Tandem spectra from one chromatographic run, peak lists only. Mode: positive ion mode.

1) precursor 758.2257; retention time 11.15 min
picco 167.056: 50 / picco 216.921: 8 / picco 221.085: 9 / picco 225.043: 24 / picco 226.951: 13
picco 227.039: 6 / picco 239.095: 45 / picco 241.096: 8 / picco 281.050: 12 / picco 285.009: 8
picco 299.062: 100 / picco 300.059: 21 / picco 301.059: 15 / picco 344.976: 11 / picco 355.070: 24
picco 356.060: 8 / picco 357.063: 8 / picco 359.028: 59 / picco 360.028: 13 / picco 361.027: 12
picco 415.037: 23 / picco 416.040: 9 / picco 417.033: 7 / picco 418.996: 6 / picco 429.089: 17
picco 430.090: 7 / picco 503.099: 6 / picco 505.113: 6

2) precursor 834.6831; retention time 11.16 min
picco 158.964: 13 / picco 162.059: 5 / picco 216.928: 7 / picco 226.953: 100 / picco 270.946: 6
picco 294.943: 14 / picco 315.963: 4 / picco 355.933: 5 / picco 362.840: 4 / picco 362.922: 22
picco 430.917: 18 / picco 498.915: 5 / picco 566.988: 5 / picco 633.013: 5 / picco 699.556: 4
picco 763.179: 6 / picco 764.202: 10 / picco 765.174: 11 / picco 766.163: 9 / picco 767.194: 5
picco 834.677: 63

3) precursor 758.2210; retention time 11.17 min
picco 149.043: 13 / picco 167.054: 47 / picco 168.056: 6 / picco 221.085: 7 / picco 225.041: 29
picco 226.045: 9 / picco 226.948: 5 / picco 227.023: 6 / picco 239.095: 50 / picco 240.090: 9
picco 281.054: 11 / picco 285.009: 10 / picco 299.060: 100 / picco 300.064: 24 / picco 301.059: 15
picco 344.975: 15 / picco 355.069: 27 / picco 356.064: 6 / picco 359.025: 59 / picco 360.028: 16
picco 361.027: 11 / picco 415.036: 24 / picco 416.035: 9 / picco 418.995: 5 / picco 429.088: 12
picco 430.086: 8 / picco 503.105: 9 / picco 504.110: 6

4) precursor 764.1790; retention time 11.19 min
picco 167.057: 15 / picco 168.057: 7 / picco 169.048: 4 / picco 216.921: 10 / picco 221.082: 5
picco 225.040: 13 / picco 226.951: 17 / picco 227.039: 5 / picco 239.093: 19 / picco 240.097: 7
picco 241.093: 13 / picco 285.011: 6 / picco 299.061: 28 / picco 300.059: 25 / picco 301.058: 25
picco 302.062: 8 / picco 344.971: 5 / picco 355.072: 11 / picco 356.071: 7 / picco 357.064: 8
picco 359.026: 10 / picco 360.017: 8 / picco 361.026: 16 / picco 362.028: 11 / picco 417.037: 8
picco 418.036: 7 / picco 431.088: 5 / picco 764.175: 100

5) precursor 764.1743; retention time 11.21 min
picco 149.046: 9 / picco 158.955: 9 / picco 167.053: 16 / picco 169.053: 10 / picco 216.926: 7
picco 225.043: 14 / picco 226.949: 30 / picco 227.043: 9 / picco 239.090: 17 / picco 241.097: 16
picco 286.010: 8 / picco 286.991: 8 / picco 299.058: 30 / picco 300.023: 7 / picco 300.063: 11
picco 301.018: 8 / picco 301.057: 32 / picco 302.060: 8 / picco 303.060: 9 / picco 355.055: 8
picco 357.076: 13 / picco 359.018: 17 / picco 359.999: 15 / picco 360.028: 13 / picco 361.022: 18
picco 431.090: 7 / picco 505.083: 10 / picco 764.177: 100

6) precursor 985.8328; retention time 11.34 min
picco 159.970: 6 / picco 167.015: 5 / picco 226.948: 22 / picco 227.125: 6 / picco 270.990: 8
picco 294.945: 6 / picco 301.176: 5 / picco 312.037: 8 / picco 338.894: 5 / picco 344.928: 5
picco 352.893: 5 / picco 356.060: 5 / picco 362.931: 17 / picco 397.234: 5 / picco 416.947: 5
picco 823.730: 5 / picco 850.511: 5 / picco 850.611: 5 / picco 850.663: 6 / picco 851.686: 7
picco 985.833: 100

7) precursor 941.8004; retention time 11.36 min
picco 150.997: 7 / picco 176.068: 6 / picco 197.078: 5 / picco 216.922: 6 / picco 226.948: 37
picco 268.967: 5 / picco 329.187: 5 / picco 339.089: 7 / picco 357.069: 5 / picco 362.929: 12
picco 398.923: 6 / picco 430.898: 12 / picco 493.319: 5 / picco 668.965: 5 / picco 737.042: 5
picco 938.873: 5 / picco 939.779: 5 / picco 941.805: 100

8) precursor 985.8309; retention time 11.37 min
picco 162.048: 5 / picco 226.924: 7 / picco 226.951: 34 / picco 298.001: 5 / picco 308.947: 4
picco 311.007: 6 / picco 360.300: 5 / picco 430.912: 10 / picco 569.277: 4 / picco 850.662: 6
picco 850.692: 9 / picco 982.835: 5 / picco 985.832: 100

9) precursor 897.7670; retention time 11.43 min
picco 158.965: 7 / picco 160.975: 5 / picco 200.950: 9 / picco 213.004: 5 / picco 216.926: 22
picco 226.949: 78 / picco 270.979: 8 / picco 284.957: 9 / picco 294.925: 10 / picco 352.897: 12
picco 353.887: 5 / picco 362.921: 10 / picco 400.992: 5 / picco 420.875: 13 / picco 422.849: 6
picco 430.840: 6 / picco 556.862: 5 / picco 690.466: 5 / picco 897.772: 100

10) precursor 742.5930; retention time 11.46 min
picco 135.001: 9 / picco 158.963: 6 / picco 200.917: 5 / picco 200.953: 19 / picco 218.093: 4
picco 226.947: 17 / picco 227.953: 7 / picco 249.010: 4 / picco 270.986: 6 / picco 272.023: 5
picco 336.925: 6 / picco 387.215: 4 / picco 402.245: 5 / picco 467.206: 4 / picco 670.615: 20
picco 671.522: 5 / picco 671.612: 24 / picco 672.558: 5 / picco 672.621: 8 / picco 673.641: 7
picco 674.607: 100 / picco 675.484: 5 / picco 675.610: 43 / picco 676.614: 37 / picco 677.626: 11
picco 737.459: 4

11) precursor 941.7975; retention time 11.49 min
picco 133.081: 3 / picco 158.962: 19 / picco 216.920: 3 / picco 226.948: 56 / picco 227.946: 5
picco 254.949: 2 / picco 270.970: 3 / picco 294.936: 7 / picco 534.946: 2 / picco 670.608: 19
picco 671.615: 5 / picco 674.616: 4 / picco 941.793: 100

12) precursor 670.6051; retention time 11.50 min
picco 134.998: 1 / picco 158.956: 2 / picco 176.064: 1 / picco 226.944: 2 / picco 311.280: 4
picco 312.292: 4 / picco 313.293: 1 / picco 362.921: 1 / picco 399.185: 1 / picco 652.615: 1
picco 670.603: 100

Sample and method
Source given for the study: animalia
Acquired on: maXis
Preparation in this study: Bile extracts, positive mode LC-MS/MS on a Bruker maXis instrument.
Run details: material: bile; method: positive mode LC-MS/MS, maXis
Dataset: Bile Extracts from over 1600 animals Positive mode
